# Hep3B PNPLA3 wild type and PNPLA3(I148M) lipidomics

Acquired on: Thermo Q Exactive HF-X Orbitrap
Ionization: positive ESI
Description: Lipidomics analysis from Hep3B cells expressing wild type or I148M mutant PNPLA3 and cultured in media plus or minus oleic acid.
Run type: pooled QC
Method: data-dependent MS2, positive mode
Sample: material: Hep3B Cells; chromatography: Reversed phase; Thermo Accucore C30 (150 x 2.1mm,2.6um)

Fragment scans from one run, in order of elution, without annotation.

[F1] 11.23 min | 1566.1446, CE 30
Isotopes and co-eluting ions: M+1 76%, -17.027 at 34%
moz=125.000; i=28 | moz=184.073; i=999

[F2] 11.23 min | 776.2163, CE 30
moz=76.043; i=131 | moz=104.955; i=121 | moz=184.073; i=999 | moz=302.794; i=578 | moz=311.074; i=123 | moz=351.957; i=145 | moz=372.727; i=125 | moz=377.990; i=139 | moz=393.362; i=137 | moz=400.247; i=137 | moz=425.227; i=126 | moz=492.023; i=140 | moz=528.615; i=133 | moz=613.858; i=176

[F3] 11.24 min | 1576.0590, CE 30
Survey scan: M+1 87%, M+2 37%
moz=109.102; i=74 | moz=119.086; i=65 | moz=123.117; i=50 | moz=131.086; i=56 | moz=133.101; i=88 | moz=184.073; i=528 | moz=203.179; i=123 | moz=239.237; i=49 | moz=302.788; i=132 | moz=313.273; i=999 | moz=330.279; i=65 | moz=599.502; i=742 | moz=651.532; i=105 | moz=702.832; i=49

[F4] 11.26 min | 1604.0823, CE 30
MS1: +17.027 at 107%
moz=119.086; i=69 | moz=133.101; i=89 | moz=145.101; i=77 | moz=147.117; i=70 | moz=184.074; i=257 | moz=203.179; i=95 | moz=239.237; i=70 | moz=302.790; i=238 | moz=313.273; i=999 | moz=314.276; i=275 | moz=339.288; i=139 | moz=340.291; i=83 | moz=599.503; i=575 | moz=600.507; i=524

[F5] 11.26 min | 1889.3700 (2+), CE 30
moz=299.241; i=260 | moz=302.794; i=999 | moz=653.064; i=228 | moz=673.664; i=302 | moz=1330.957; i=259 | moz=1366.533; i=251 | moz=1486.109; i=269 | moz=1496.247; i=264 | moz=2463.324; i=278 | moz=2551.801; i=289 | moz=2656.382; i=266 | moz=3206.414; i=266

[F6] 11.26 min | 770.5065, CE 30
moz=86.097; i=80 | moz=162.955; i=45 | moz=184.073; i=999 | moz=302.781; i=46 | moz=302.802; i=37 | moz=701.932; i=29

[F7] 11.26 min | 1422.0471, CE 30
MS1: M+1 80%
moz=125.000; i=21 | moz=184.073; i=999 | moz=185.076; i=33 | moz=302.781; i=29 | moz=302.801; i=32 | moz=496.405; i=22 | moz=701.258; i=25 | moz=1340.840; i=28 | moz=1366.483; i=20

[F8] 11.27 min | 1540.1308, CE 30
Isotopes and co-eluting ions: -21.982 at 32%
moz=125.000; i=28 | moz=184.073; i=999 | moz=185.077; i=58

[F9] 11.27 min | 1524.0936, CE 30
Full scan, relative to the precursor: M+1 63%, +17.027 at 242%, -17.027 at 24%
moz=125.000; i=31 | moz=184.073; i=999 | moz=185.077; i=46

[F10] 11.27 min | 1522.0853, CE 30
moz=184.073; i=999 | moz=302.786; i=37

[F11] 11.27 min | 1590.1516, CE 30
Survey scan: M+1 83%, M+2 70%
moz=125.000; i=31 | moz=184.073; i=999

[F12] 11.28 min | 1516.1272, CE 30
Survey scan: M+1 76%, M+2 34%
moz=125.000; i=24 | moz=184.073; i=999 | moz=185.077; i=24

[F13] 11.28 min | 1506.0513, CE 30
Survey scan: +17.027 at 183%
moz=105.070; i=165 | moz=109.101; i=190 | moz=119.085; i=171 | moz=184.073; i=308 | moz=203.179; i=322 | moz=302.783; i=294 | moz=313.273; i=976 | moz=314.276; i=275 | moz=339.289; i=999 | moz=340.293; i=319 | moz=599.502; i=581 | moz=600.505; i=391 | moz=625.518; i=652 | moz=626.522; i=444

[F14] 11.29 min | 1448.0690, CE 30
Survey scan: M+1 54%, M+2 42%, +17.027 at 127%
moz=125.000; i=21 | moz=184.073; i=999 | moz=302.802; i=22

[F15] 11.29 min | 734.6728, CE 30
moz=86.097; i=47 | moz=184.073; i=999 | moz=185.077; i=273 | moz=186.077; i=106 | moz=302.786; i=20

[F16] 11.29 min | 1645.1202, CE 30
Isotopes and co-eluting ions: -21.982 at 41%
moz=125.000; i=26 | moz=184.073; i=999 | moz=185.077; i=44 | moz=302.796; i=113 | moz=721.176; i=39

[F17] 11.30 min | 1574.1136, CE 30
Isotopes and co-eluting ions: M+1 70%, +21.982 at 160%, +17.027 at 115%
moz=125.000; i=25 | moz=184.073; i=999 | moz=302.797; i=79

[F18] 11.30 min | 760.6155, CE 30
moz=86.097; i=43 | moz=184.073; i=999 | moz=185.077; i=254 | moz=186.077; i=94

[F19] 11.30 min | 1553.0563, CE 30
moz=109.101; i=106 | moz=121.101; i=96 | moz=184.073; i=661 | moz=185.077; i=80 | moz=237.222; i=99 | moz=265.253; i=67 | moz=302.794; i=492 | moz=372.673; i=68 | moz=549.486; i=258 | moz=575.502; i=999 | moz=576.506; i=640 | moz=717.637; i=69 | moz=717.703; i=78 | moz=1091.680; i=75

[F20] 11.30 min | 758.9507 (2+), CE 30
moz=125.000; i=24 | moz=184.073; i=999

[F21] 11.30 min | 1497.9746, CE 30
moz=125.000; i=29 | moz=184.073; i=999

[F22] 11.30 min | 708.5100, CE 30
moz=86.097; i=36 | moz=184.073; i=999 | moz=185.077; i=260 | moz=186.077; i=175 | moz=262.253; i=28 | moz=302.789; i=72 | moz=439.202; i=27 | moz=495.265; i=200 | moz=551.327; i=97 | moz=607.388; i=32

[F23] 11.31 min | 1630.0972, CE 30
moz=278.954; i=123 | moz=302.772; i=223 | moz=302.792; i=999 | moz=302.811; i=186 | moz=313.273; i=146 | moz=314.276; i=130 | moz=339.289; i=772 | moz=340.292; i=245 | moz=599.502; i=141 | moz=601.508; i=150 | moz=625.516; i=396 | moz=626.520; i=291 | moz=720.142; i=397 | moz=1082.283; i=136

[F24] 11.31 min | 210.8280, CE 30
moz=58.042; i=212 | moz=90.897; i=191 | moz=102.889; i=169 | moz=105.034; i=291 | moz=108.944; i=180 | moz=128.019; i=387 | moz=149.060; i=999 | moz=151.075; i=323 | moz=153.090; i=215

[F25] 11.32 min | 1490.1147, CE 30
moz=125.000; i=27 | moz=184.073; i=999

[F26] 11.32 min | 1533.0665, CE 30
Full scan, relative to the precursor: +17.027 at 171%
moz=109.101; i=64 | moz=119.086; i=120 | moz=121.101; i=92 | moz=133.101; i=117 | moz=135.117; i=92 | moz=184.073; i=215 | moz=203.179; i=156 | moz=302.795; i=259 | moz=339.289; i=999 | moz=340.292; i=239 | moz=393.300; i=64 | moz=625.518; i=590 | moz=626.520; i=539 | moz=717.386; i=92

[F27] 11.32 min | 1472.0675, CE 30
moz=125.000; i=22 | moz=184.073; i=999

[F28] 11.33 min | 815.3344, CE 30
moz=115.925; i=122 | moz=116.061; i=123 | moz=186.002; i=123 | moz=302.786; i=999 | moz=302.806; i=310 | moz=313.930; i=138 | moz=610.902; i=134 | moz=716.240; i=220 | moz=716.325; i=347 | moz=775.355; i=156

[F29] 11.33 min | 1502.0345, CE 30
moz=105.070; i=103 | moz=109.101; i=61 | moz=119.086; i=67 | moz=164.008; i=87 | moz=184.073; i=845 | moz=185.076; i=121 | moz=203.179; i=110 | moz=302.788; i=148 | moz=313.273; i=999 | moz=314.276; i=292 | moz=577.516; i=87 | moz=599.502; i=540 | moz=600.506; i=528 | moz=621.483; i=112

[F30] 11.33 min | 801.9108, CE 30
moz=63.013; i=91 | moz=97.095; i=106 | moz=112.118; i=97 | moz=118.974; i=99 | moz=120.851; i=92 | moz=174.999; i=96 | moz=205.797; i=107 | moz=224.900; i=100 | moz=261.900; i=96 | moz=302.790; i=999 | moz=472.311; i=98 | moz=497.282; i=103 | moz=720.022; i=125 | moz=720.092; i=215

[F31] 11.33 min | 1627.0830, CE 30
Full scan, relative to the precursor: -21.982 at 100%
moz=119.085; i=91 | moz=123.117; i=86 | moz=133.101; i=74 | moz=184.073; i=52 | moz=203.179; i=103 | moz=239.236; i=65 | moz=269.226; i=41 | moz=302.776; i=84 | moz=302.799; i=214 | moz=313.273; i=999 | moz=367.283; i=54 | moz=599.502; i=696 | moz=720.090; i=43 | moz=720.167; i=110

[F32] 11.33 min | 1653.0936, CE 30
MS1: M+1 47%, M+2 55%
moz=119.086; i=97 | moz=133.101; i=79 | moz=170.010; i=84 | moz=203.179; i=184 | moz=302.780; i=120 | moz=302.801; i=176 | moz=313.273; i=204 | moz=330.280; i=82 | moz=339.289; i=999 | moz=599.502; i=205 | moz=625.518; i=816 | moz=981.157; i=82 | moz=1282.232; i=88 | moz=1433.144; i=99

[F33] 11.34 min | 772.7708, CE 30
moz=61.034; i=214 | moz=62.019; i=253 | moz=93.066; i=220 | moz=161.142; i=206 | moz=184.073; i=999 | moz=224.747; i=241 | moz=301.737; i=249 | moz=302.796; i=301

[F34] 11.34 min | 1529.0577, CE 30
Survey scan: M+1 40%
moz=119.085; i=79 | moz=121.101; i=104 | moz=164.008; i=126 | moz=184.073; i=999 | moz=185.076; i=84 | moz=203.179; i=148 | moz=265.251; i=81 | moz=302.788; i=365 | moz=339.289; i=589 | moz=340.292; i=184 | moz=577.518; i=125 | moz=625.518; i=335 | moz=626.521; i=359 | moz=717.653; i=122

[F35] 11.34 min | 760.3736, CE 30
moz=86.097; i=42 | moz=184.073; i=999 | moz=185.077; i=251 | moz=186.077; i=99

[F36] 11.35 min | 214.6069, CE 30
moz=72.036; i=968 | moz=82.083; i=897 | moz=128.992; i=999 | moz=166.009; i=929

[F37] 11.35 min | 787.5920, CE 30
moz=86.097; i=73 | moz=184.073; i=999 | moz=185.077; i=347 | moz=186.069; i=38 | moz=186.077; i=204 | moz=268.973; i=36 | moz=302.777; i=49 | moz=302.796; i=118 | moz=353.423; i=39 | moz=387.107; i=33 | moz=453.909; i=39 | moz=535.681; i=35 | moz=562.480; i=41 | moz=702.286; i=33

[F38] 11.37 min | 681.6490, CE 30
moz=88.866; i=43 | moz=100.112; i=250 | moz=149.934; i=44 | moz=244.057; i=48 | moz=250.006; i=44 | moz=302.789; i=159 | moz=364.358; i=217 | moz=381.383; i=999 | moz=381.410; i=79 | moz=495.266; i=69 | moz=496.269; i=203 | moz=552.331; i=136 | moz=617.155; i=56 | moz=645.628; i=191

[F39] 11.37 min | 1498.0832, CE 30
moz=125.000; i=24 | moz=184.073; i=999

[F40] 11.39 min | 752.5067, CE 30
moz=78.044; i=132 | moz=129.830; i=141 | moz=158.016; i=137 | moz=218.908; i=158 | moz=302.778; i=441 | moz=302.800; i=999 | moz=329.132; i=125 | moz=456.870; i=150 | moz=490.976; i=138 | moz=512.486; i=148 | moz=583.288; i=166 | moz=646.117; i=160 | moz=721.642; i=404 | moz=721.709; i=254

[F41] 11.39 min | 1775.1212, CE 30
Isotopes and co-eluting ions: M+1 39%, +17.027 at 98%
moz=123.117; i=57 | moz=131.086; i=66 | moz=133.101; i=102 | moz=145.101; i=44 | moz=147.117; i=52 | moz=157.101; i=31 | moz=203.179; i=126 | moz=267.267; i=42 | moz=269.226; i=50 | moz=341.304; i=999 | moz=342.308; i=269 | moz=395.315; i=58 | moz=627.533; i=305 | moz=628.537; i=209

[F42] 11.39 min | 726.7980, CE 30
moz=142.919; i=110 | moz=147.038; i=103 | moz=205.950; i=105 | moz=302.789; i=999 | moz=381.290; i=97 | moz=457.831; i=114 | moz=525.020; i=111 | moz=643.619; i=106 | moz=674.888; i=118 | moz=721.078; i=212 | moz=721.142; i=138 | moz=722.670; i=123

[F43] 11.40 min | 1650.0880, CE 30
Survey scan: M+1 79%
moz=121.101; i=39 | moz=123.117; i=53 | moz=184.073; i=119 | moz=239.236; i=105 | moz=247.242; i=40 | moz=265.253; i=130 | moz=302.792; i=129 | moz=313.273; i=45 | moz=339.288; i=37 | moz=352.285; i=63 | moz=577.518; i=999 | moz=578.521; i=706 | moz=953.221; i=29 | moz=1531.850; i=33

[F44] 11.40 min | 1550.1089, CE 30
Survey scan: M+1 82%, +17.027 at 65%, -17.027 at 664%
moz=125.000; i=27 | moz=184.073; i=999 | moz=185.077; i=24 | moz=302.792; i=58

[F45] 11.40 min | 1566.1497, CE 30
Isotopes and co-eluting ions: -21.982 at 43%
moz=125.000; i=34 | moz=184.073; i=999 | moz=302.798; i=31

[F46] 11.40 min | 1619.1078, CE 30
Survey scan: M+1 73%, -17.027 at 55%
moz=125.000; i=36 | moz=184.073; i=999 | moz=302.781; i=53 | moz=302.803; i=43 | moz=721.134; i=31

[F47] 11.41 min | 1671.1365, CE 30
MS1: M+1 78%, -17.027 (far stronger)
moz=125.000; i=24 | moz=184.073; i=999 | moz=302.787; i=32

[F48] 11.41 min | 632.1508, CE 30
moz=56.055; i=480 | moz=66.095; i=453 | moz=138.051; i=469 | moz=194.057; i=477 | moz=302.787; i=999 | moz=302.805; i=526 | moz=368.800; i=523 | moz=401.756; i=573 | moz=450.291; i=565 | moz=565.782; i=731

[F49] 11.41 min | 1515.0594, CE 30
moz=105.070; i=50 | moz=119.086; i=76 | moz=121.101; i=57 | moz=125.000; i=37 | moz=133.101; i=53 | moz=184.073; i=999 | moz=185.077; i=69 | moz=203.179; i=95 | moz=265.253; i=57 | moz=302.779; i=49 | moz=302.801; i=78 | moz=330.279; i=54 | moz=339.289; i=536 | moz=625.518; i=483

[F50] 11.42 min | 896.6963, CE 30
moz=67.994; i=215 | moz=96.123; i=196 | moz=104.868; i=203 | moz=230.279; i=211 | moz=302.794; i=999 | moz=400.102; i=195 | moz=704.259; i=377

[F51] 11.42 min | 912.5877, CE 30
moz=141.128; i=209 | moz=149.114; i=204 | moz=177.843; i=202 | moz=181.996; i=193 | moz=229.251; i=226 | moz=302.786; i=999 | moz=303.806; i=240 | moz=334.970; i=195 | moz=403.425; i=235 | moz=453.908; i=214 | moz=454.113; i=217 | moz=704.242; i=401 | moz=704.309; i=225 | moz=897.565; i=218

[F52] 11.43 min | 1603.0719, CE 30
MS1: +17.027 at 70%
moz=121.101; i=91 | moz=123.117; i=41 | moz=135.117; i=63 | moz=149.132; i=41 | moz=184.073; i=80 | moz=237.220; i=47 | moz=265.252; i=83 | moz=302.785; i=51 | moz=339.289; i=280 | moz=340.291; i=66 | moz=575.503; i=999 | moz=575.555; i=38 | moz=625.518; i=201 | moz=626.523; i=129

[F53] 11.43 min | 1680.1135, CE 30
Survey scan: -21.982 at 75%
moz=119.085; i=107 | moz=121.101; i=140 | moz=131.085; i=177 | moz=145.101; i=117 | moz=203.179; i=111 | moz=214.982; i=292 | moz=339.289; i=510 | moz=340.294; i=134 | moz=625.518; i=186 | moz=626.519; i=270 | moz=651.533; i=999 | moz=652.537; i=783 | moz=666.557; i=117 | moz=1177.672; i=123

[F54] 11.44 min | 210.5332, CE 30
moz=52.988; i=334 | moz=66.943; i=392 | moz=84.931; i=317 | moz=92.998; i=359 | moz=149.060; i=999 | moz=203.174; i=349

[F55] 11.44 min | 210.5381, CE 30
moz=59.050; i=468 | moz=107.071; i=413 | moz=128.020; i=480 | moz=149.059; i=999

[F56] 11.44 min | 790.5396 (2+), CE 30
moz=121.101; i=64 | moz=135.117; i=35 | moz=164.008; i=30 | moz=184.073; i=999 | moz=265.252; i=32 | moz=302.784; i=83 | moz=339.289; i=31 | moz=373.558; i=34 | moz=603.536; i=30 | moz=604.539; i=53 | moz=605.540; i=240 | moz=649.516; i=197 | moz=650.519; i=73 | moz=1528.766; i=32

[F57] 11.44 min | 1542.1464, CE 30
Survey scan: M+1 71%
moz=125.000; i=26 | moz=184.073; i=999

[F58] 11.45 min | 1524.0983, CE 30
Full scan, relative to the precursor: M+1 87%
moz=125.000; i=25 | moz=184.073; i=999 | moz=185.077; i=59

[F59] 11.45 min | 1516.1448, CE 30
moz=125.000; i=28 | moz=184.073; i=999 | moz=339.289; i=30

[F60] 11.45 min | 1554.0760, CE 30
moz=119.086; i=96 | moz=135.117; i=112 | moz=164.008; i=166 | moz=184.073; i=608 | moz=203.180; i=128 | moz=265.252; i=147 | moz=302.783; i=170 | moz=302.804; i=119 | moz=339.289; i=999 | moz=340.292; i=406 | moz=625.518; i=647 | moz=626.523; i=548 | moz=647.498; i=115 | moz=648.504; i=175

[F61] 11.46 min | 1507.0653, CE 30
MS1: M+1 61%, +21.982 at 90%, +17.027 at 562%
moz=119.085; i=41 | moz=133.101; i=33 | moz=184.073; i=999 | moz=203.179; i=62 | moz=302.793; i=173 | moz=313.273; i=174 | moz=314.277; i=71 | moz=339.289; i=238 | moz=340.293; i=59 | moz=599.502; i=123 | moz=600.505; i=99 | moz=625.520; i=136 | moz=626.522; i=132 | moz=718.560; i=43

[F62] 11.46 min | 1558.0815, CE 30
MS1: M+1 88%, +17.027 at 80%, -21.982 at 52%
moz=109.101; i=112 | moz=119.086; i=99 | moz=121.101; i=91 | moz=131.085; i=88 | moz=133.101; i=68 | moz=135.117; i=71 | moz=184.073; i=255 | moz=203.179; i=99 | moz=265.251; i=189 | moz=302.783; i=107 | moz=339.289; i=667 | moz=625.517; i=603 | moz=651.533; i=999 | moz=703.049; i=77

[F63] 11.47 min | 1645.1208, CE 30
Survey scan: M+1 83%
moz=125.000; i=22 | moz=184.073; i=999 | moz=302.787; i=50

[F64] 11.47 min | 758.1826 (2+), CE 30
moz=184.073; i=999

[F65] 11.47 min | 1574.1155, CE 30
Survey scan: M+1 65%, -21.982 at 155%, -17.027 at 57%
moz=125.000; i=36 | moz=184.073; i=999 | moz=302.784; i=98 | moz=717.076; i=44

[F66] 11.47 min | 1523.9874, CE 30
moz=125.000; i=22 | moz=184.073; i=999

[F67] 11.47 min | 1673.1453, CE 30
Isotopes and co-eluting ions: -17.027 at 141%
moz=125.000; i=57 | moz=159.754; i=28 | moz=184.073; i=999 | moz=185.077; i=98 | moz=212.883; i=102 | moz=216.979; i=20 | moz=416.509; i=21 | moz=644.694; i=22 | moz=835.109; i=21

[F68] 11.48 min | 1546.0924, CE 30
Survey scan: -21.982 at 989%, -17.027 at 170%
moz=125.000; i=24 | moz=146.982; i=64 | moz=184.073; i=999 | moz=185.077; i=66 | moz=186.078; i=39 | moz=302.782; i=66 | moz=302.803; i=40 | moz=575.503; i=37 | moz=597.485; i=98 | moz=717.017; i=24 | moz=721.475; i=31

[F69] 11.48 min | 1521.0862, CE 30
moz=125.000; i=27 | moz=146.982; i=46 | moz=148.772; i=32 | moz=184.073; i=999 | moz=185.077; i=107 | moz=185.172; i=28 | moz=212.877; i=160 | moz=234.687; i=28 | moz=292.475; i=30 | moz=343.191; i=27 | moz=424.820; i=33 | moz=519.959; i=29 | moz=640.426; i=31 | moz=1225.691; i=30

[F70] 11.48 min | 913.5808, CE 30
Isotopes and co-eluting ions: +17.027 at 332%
moz=69.070; i=402 | moz=71.086; i=504 | moz=81.070; i=621 | moz=83.086; i=642 | moz=95.086; i=706 | moz=107.086; i=426 | moz=109.101; i=527 | moz=133.101; i=459 | moz=302.780; i=833 | moz=302.803; i=999 | moz=341.304; i=691 | moz=524.966; i=396 | moz=653.549; i=673 | moz=703.413; i=488

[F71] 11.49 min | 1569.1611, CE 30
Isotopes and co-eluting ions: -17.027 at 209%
moz=125.000; i=33 | moz=184.073; i=999 | moz=185.077; i=72 | moz=302.793; i=20

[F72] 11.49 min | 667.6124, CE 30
moz=105.070; i=579 | moz=302.793; i=513 | moz=304.114; i=174 | moz=355.300; i=157 | moz=374.055; i=163 | moz=375.459; i=154 | moz=384.326; i=380 | moz=386.341; i=999 | moz=438.973; i=176 | moz=439.203; i=166 | moz=458.053; i=174 | moz=495.264; i=663 | moz=504.022; i=163 | moz=629.617; i=153

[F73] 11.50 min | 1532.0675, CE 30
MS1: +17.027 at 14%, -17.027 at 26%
moz=107.086; i=68 | moz=109.101; i=70 | moz=119.086; i=112 | moz=121.101; i=104 | moz=131.086; i=69 | moz=133.101; i=83 | moz=135.117; i=105 | moz=184.073; i=413 | moz=203.179; i=166 | moz=265.252; i=107 | moz=339.289; i=999 | moz=340.292; i=337 | moz=625.518; i=676 | moz=626.521; i=625

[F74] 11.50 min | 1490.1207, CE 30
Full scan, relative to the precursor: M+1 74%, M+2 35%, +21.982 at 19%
moz=125.000; i=22 | moz=184.073; i=999 | moz=302.794; i=32

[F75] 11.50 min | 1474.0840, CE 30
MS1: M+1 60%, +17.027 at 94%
moz=125.000; i=27 | moz=184.073; i=999 | moz=302.795; i=39

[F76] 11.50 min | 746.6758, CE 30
moz=86.097; i=38 | moz=184.073; i=999 | moz=384.325; i=41

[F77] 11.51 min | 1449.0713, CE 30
moz=142.950; i=49 | moz=184.073; i=999 | moz=185.076; i=60 | moz=204.922; i=43 | moz=302.789; i=185 | moz=314.248; i=43 | moz=377.426; i=50 | moz=406.789; i=40 | moz=673.650; i=45

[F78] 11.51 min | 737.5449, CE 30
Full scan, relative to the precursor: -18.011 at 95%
moz=72.016; i=57 | moz=74.097; i=999 | moz=75.100; i=71 | moz=126.165; i=53 | moz=184.073; i=466 | moz=302.796; i=206 | moz=330.091; i=57 | moz=415.720; i=52 | moz=433.983; i=58 | moz=554.976; i=54 | moz=574.306; i=53

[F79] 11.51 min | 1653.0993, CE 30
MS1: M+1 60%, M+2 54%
moz=119.085; i=123 | moz=203.180; i=120 | moz=211.182; i=79 | moz=265.253; i=125 | moz=302.792; i=288 | moz=339.289; i=999 | moz=340.292; i=199 | moz=625.517; i=488 | moz=626.523; i=396 | moz=634.909; i=66 | moz=701.949; i=122 | moz=717.865; i=68 | moz=761.928; i=67 | moz=854.789; i=76

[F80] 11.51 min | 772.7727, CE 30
moz=170.081; i=94 | moz=184.073; i=999 | moz=185.077; i=217 | moz=186.077; i=113 | moz=195.003; i=217 | moz=198.089; i=154 | moz=302.779; i=263 | moz=302.801; i=545 | moz=499.982; i=127 | moz=695.115; i=100 | moz=716.868; i=104 | moz=719.033; i=283 | moz=726.775; i=106 | moz=744.136; i=120

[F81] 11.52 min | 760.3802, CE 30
moz=86.097; i=42 | moz=184.073; i=999 | moz=185.077; i=268 | moz=186.077; i=99

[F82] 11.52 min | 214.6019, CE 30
moz=99.018; i=676 | moz=191.024; i=999

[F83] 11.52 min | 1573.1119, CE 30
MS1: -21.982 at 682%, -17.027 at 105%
moz=111.359; i=43 | moz=139.762; i=41 | moz=140.187; i=40 | moz=146.982; i=117 | moz=170.608; i=40 | moz=184.073; i=999 | moz=185.077; i=106 | moz=214.019; i=42 | moz=302.786; i=344 | moz=515.401; i=46 | moz=623.500; i=67 | moz=718.376; i=72 | moz=718.448; i=80 | moz=1042.191; i=50

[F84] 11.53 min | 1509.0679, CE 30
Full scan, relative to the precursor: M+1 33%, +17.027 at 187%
moz=109.101; i=153 | moz=184.073; i=999 | moz=302.776; i=188 | moz=302.798; i=610 | moz=339.289; i=288 | moz=575.501; i=579 | moz=576.506; i=386 | moz=601.519; i=248 | moz=602.523; i=164 | moz=625.519; i=157 | moz=626.522; i=150 | moz=651.533; i=613 | moz=652.536; i=579 | moz=717.095; i=218

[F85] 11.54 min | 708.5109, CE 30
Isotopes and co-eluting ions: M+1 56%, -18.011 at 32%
moz=55.028; i=34 | moz=184.073; i=384 | moz=185.076; i=92 | moz=186.078; i=76 | moz=302.784; i=67 | moz=439.203; i=114 | moz=495.265; i=999 | moz=551.328; i=639 | moz=607.391; i=139 | moz=703.749; i=31

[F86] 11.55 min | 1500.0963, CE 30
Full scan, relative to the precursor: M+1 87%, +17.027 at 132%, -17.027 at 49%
moz=125.000; i=26 | moz=184.073; i=999

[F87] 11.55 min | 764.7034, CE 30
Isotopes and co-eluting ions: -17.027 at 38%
moz=57.071; i=439 | moz=71.086; i=370 | moz=83.086; i=471 | moz=85.102; i=536 | moz=95.086; i=418 | moz=102.128; i=422 | moz=111.117; i=375 | moz=120.966; i=326 | moz=164.008; i=453 | moz=184.073; i=619 | moz=302.784; i=999 | moz=302.805; i=424 | moz=579.524; i=780 | moz=702.593; i=461

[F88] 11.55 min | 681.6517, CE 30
moz=100.112; i=218 | moz=122.096; i=43 | moz=220.882; i=41 | moz=223.918; i=42 | moz=252.092; i=40 | moz=302.792; i=361 | moz=364.356; i=230 | moz=381.383; i=999 | moz=486.861; i=46 | moz=495.265; i=236 | moz=496.269; i=450 | moz=515.352; i=49 | moz=552.330; i=264 | moz=645.627; i=206

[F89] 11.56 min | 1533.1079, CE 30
moz=119.086; i=50 | moz=184.073; i=999 | moz=185.077; i=64 | moz=265.253; i=57 | moz=302.784; i=283 | moz=302.807; i=112 | moz=334.114; i=52 | moz=339.289; i=56 | moz=601.516; i=278 | moz=626.522; i=80 | moz=651.535; i=277 | moz=717.654; i=97 | moz=827.590; i=58 | moz=915.305; i=57

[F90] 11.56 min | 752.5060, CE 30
moz=184.073; i=348 | moz=302.798; i=999 | moz=335.195; i=361 | moz=416.939; i=343 | moz=477.241; i=352 | moz=691.136; i=405

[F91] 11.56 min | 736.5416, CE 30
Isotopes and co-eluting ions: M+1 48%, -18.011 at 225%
moz=74.097; i=999 | moz=184.073; i=231 | moz=185.076; i=23 | moz=186.078; i=20 | moz=302.786; i=39 | moz=495.265; i=40 | moz=551.327; i=21
